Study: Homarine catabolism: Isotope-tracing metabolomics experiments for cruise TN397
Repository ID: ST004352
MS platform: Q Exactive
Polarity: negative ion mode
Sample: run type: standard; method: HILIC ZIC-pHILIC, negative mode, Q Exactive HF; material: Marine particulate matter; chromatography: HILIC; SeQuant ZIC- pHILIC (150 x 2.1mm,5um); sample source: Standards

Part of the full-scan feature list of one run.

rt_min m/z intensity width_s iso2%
15.68 123.019 1.2e5 77 -
15.68 160.062 1.1e5 14 -
15.68 135.067 1.0e5 18 -
15.68 61.036 9.7e4 19 -
15.68 178.061 9.6e4 9 -
15.68 174.067 8.8e4 43 -
15.68 188.057 8.7e4 31 -
15.68 95.060 8.7e4 25 -
15.68 185.083 8.0e4 11 -
15.68 115.029 8.0e4 41 -
15.68 204.089 7.7e4 31 -
15.68 116.034 7.1e4 9 -
15.68 149.035 7.0e4 6 -
15.68 199.073 6.9e4 7 -
15.68 132.019 6.6e4 32 -
15.68 117.045 6.6e4 20 -
15.68 188.094 6.5e4 12 -
15.68 126.030 5.8e4 14 -
15.68 158.035 5.6e4 33 -
15.68 196.062 5.3e4 15 -
15.68 164.065 5.0e4 6 -
15.68 84.044 4.5e4 16 -
15.68 82.048 4.5e4 13 -
15.68 218.068 3.9e4 14 -
15.68 112.003 3.8e4 17 -
15.68 134.894 3.7e4 17 -
15.68 108.032 3.7e4 13 -
15.68 139.062 3.5e4 5 -
15.69 73.016 1.9e5 72 -
15.69 192.972 7.1e4 47 -
15.69 112.014 5.6e4 19 -
15.69 61.007 5.0e4 21 -
15.71 172.957 6.1e4 59 -
15.71 114.933 5.4e4 19 -
15.72 61.003 1.0e5 13 -
15.76 207.088 3.5e4 19 -
15.76 207.953 3.4e4 9 -
15.76 118.004 3.4e4 9 -
15.77 153.030 4.0e4 11 -
15.77 125.071 3.1e4 5 -
15.79 228.070 3.8e4 13 -
15.80 102.988 3.6e4 24 -
15.82 61.017 4.0e5 4 -
15.83 96.019 5.4e4 72 -
15.83 108.044 4.5e4 21 -
15.83 94.963 4.5e4 13 -
15.83 135.038 3.9e4 6 -
15.88 222.930 5.1e4 5 -
15.88 208.950 4.3e4 20 -
15.88 215.009 3.5e4 12 -
15.89 176.057 4.4e4 8 -
15.89 99.925 3.6e4 22 -
15.89 148.062 3.3e4 6 -
15.93 149.046 2.0e5 54 -
15.93 191.057 7.6e4 8 -
15.93 93.028 5.2e4 12 -
15.93 123.030 4.3e4 25 -
15.93 158.072 3.8e4 7 -
15.93 196.062 3.8e4 7 -
15.93 190.062 3.1e4 6 -
15.97 188.954 5.0e4 12 -
15.97 155.045 4.5e4 10 -
15.97 93.020 3.4e4 9 -
15.99 61.027 1.0e5 20 -
16.00 61.036 1.0e5 12 -
16.00 61.005 4.9e4 7 -
16.00 83.993 4.3e4 24 -
16.02 122.035 4.2e5 20 -
16.02 147.030 6.9e4 7 -
16.02 203.093 6.3e4 21 -
16.02 158.072 4.8e4 37 -
16.02 118.004 4.3e4 6 -
16.03 93.000 4.6e4 43 -
16.03 155.035 3.8e4 20 -
16.03 144.974 3.7e4 22 -
16.05 272.924 4.2e4 13 -
16.05 85.003 4.1e4 21 -
16.06 256.947 4.4e4 34 -
16.08 117.045 5.1e4 51 -
16.08 149.962 4.9e4 18 -
16.10 137.071 4.6e4 25 -
16.10 61.011 4.5e4 6 -
16.11 94.992 5.4e4 29 -
16.11 199.170 3.4e4 8 -
16.14 150.959 4.3e4 27 -
16.17 169.051 5.2e4 7 -
16.17 119.035 4.7e4 19 -
16.19 122.035 4.4e5 7 -
16.19 159.030 4.7e4 20 -
16.20 148.062 5.7e4 53 -
16.20 211.912 4.2e4 18 -
16.20 212.236 3.7e4 7 -
16.22 109.941 3.2e4 8 -
16.24 196.062 5.0e4 30 -
16.24 97.003 5.0e4 19 -
16.24 114.055 4.8e4 19 -
16.24 149.035 3.9e4 5 -
16.24 135.038 3.8e4 8 -
16.27 61.036 9.2e4 20 -
16.27 180.077 4.5e4 32 -
16.27 215.009 3.7e4 32 -
16.27 237.090 3.3e4 6 -
16.28 129.018 1.0e5 14 -
16.28 83.993 4.3e4 15 -
16.30 162.078 8.1e4 12 -
16.30 115.006 5.7e4 53 -
16.31 108.019 3.3e5 20 -
16.31 94.004 1.2e5 5 -
16.31 107.037 8.3e4 19 -
16.31 225.089 6.3e4 14 -
16.31 80.024 4.3e4 25 -
16.31 230.105 3.7e4 15 -
16.31 122.071 3.6e4 6 -
16.31 153.030 3.3e4 19 -
16.33 61.017 4.8e5 5 -
16.33 149.054 4.2e4 18 -
16.34 227.058 3.2e4 20 -
16.36 148.112 3.1e4 13 -
16.37 179.057 9.5e4 6 -
16.37 137.054 4.9e4 29 -
16.37 155.045 4.6e4 12 -
16.37 164.065 4.4e4 10 -
16.37 176.046 4.2e4 16 -
16.37 144.975 3.7e4 8 -
16.39 160.062 1.1e5 7 -
16.39 137.046 7.7e4 16 -
16.39 122.024 4.1e4 6 -
16.39 141.066 3.4e4 23 -
16.41 99.055 4.6e4 68 -
16.42 87.044 2.5e5 45 -
16.42 95.979 1.5e5 138 -
16.44 122.035 4.9e5 8 -
16.44 94.040 8.4e4 39 -
16.44 107.037 7.2e4 11 -
16.44 141.030 5.9e4 70 -
16.44 162.030 5.2e4 13 -
16.44 143.035 5.2e4 30 -
16.44 149.035 4.9e4 11 -
16.44 93.019 4.4e4 14 -
16.44 93.028 4.2e4 22 -
16.44 108.044 4.0e4 16 -
16.44 169.051 3.8e4 11 -
16.45 214.933 3.7e4 14 -
16.47 214.081 1.0e5 5 -
16.47 93.000 5.0e4 22 -
16.47 164.939 4.0e4 13 -
16.50 82.960 6.5e4 39 -
16.51 177.041 4.7e4 17 -
16.51 211.912 4.1e4 7 -
16.51 165.041 3.8e4 6 -
16.51 80.011 3.1e4 19 -
16.53 61.017 4.1e5 14 -
16.53 256.947 4.6e4 15 -
16.54 115.003 3.9e4 6 -
16.56 171.138 5.0e4 93 -
16.56 91.039 4.7e4 80 -
16.56 83.993 4.4e4 35 -
16.56 96.044 4.2e4 8 -
16.56 158.035 3.5e4 6 -
16.56 226.909 3.4e4 38 -
16.58 122.035 4.6e5 27 -
16.58 112.051 6.7e4 20 -
16.58 61.005 6.1e4 8 -
16.58 156.056 6.1e4 8 -
16.58 167.057 4.0e4 19 -
16.58 199.062 3.6e4 11 -
16.58 237.124 3.5e4 12 -
16.59 105.045 4.9e5 23 -
16.59 149.962 5.6e4 32 -
16.59 84.044 4.9e4 78 -
16.59 149.054 3.4e4 7 -
16.61 180.077 3.3e4 7 -
16.61 239.106 3.1e4 7 -
16.62 135.019 4.6e4 22 -
16.62 61.010 4.1e4 8 -
16.64 99.925 5.1e4 36 -
16.64 85.003 4.8e4 58 -
16.65 61.027 8.7e4 20 -
16.65 211.911 6.3e4 10 -
16.65 61.969 5.8e4 10 -
16.67 115.006 3.8e4 8 -
16.67 122.024 3.7e4 14 -
16.68 194.905 1.4e5 64 -
16.68 61.004 8.3e4 22 -
16.70 134.894 5.1e4 15 -
16.70 115.002 3.1e4 7 -
16.71 117.928 1.5e5 47 -
16.71 208.949 3.5e4 7 -
16.73 61.998 1.1e5 40 -
16.73 164.939 3.9e4 10 -
16.75 212.236 4.6e4 10 -
16.75 99.044 3.2e4 9 -
16.76 103.039 2.2e5 273 -
16.76 147.030 5.8e4 123 -
16.76 107.037 5.7e4 22 -
16.76 225.089 5.4e4 36 -
16.76 158.035 4.2e4 9 -
16.78 68.024 4.4e4 6 -
16.79 124.026 3.8e4 18 -
16.79 204.088 3.7e4 4 -
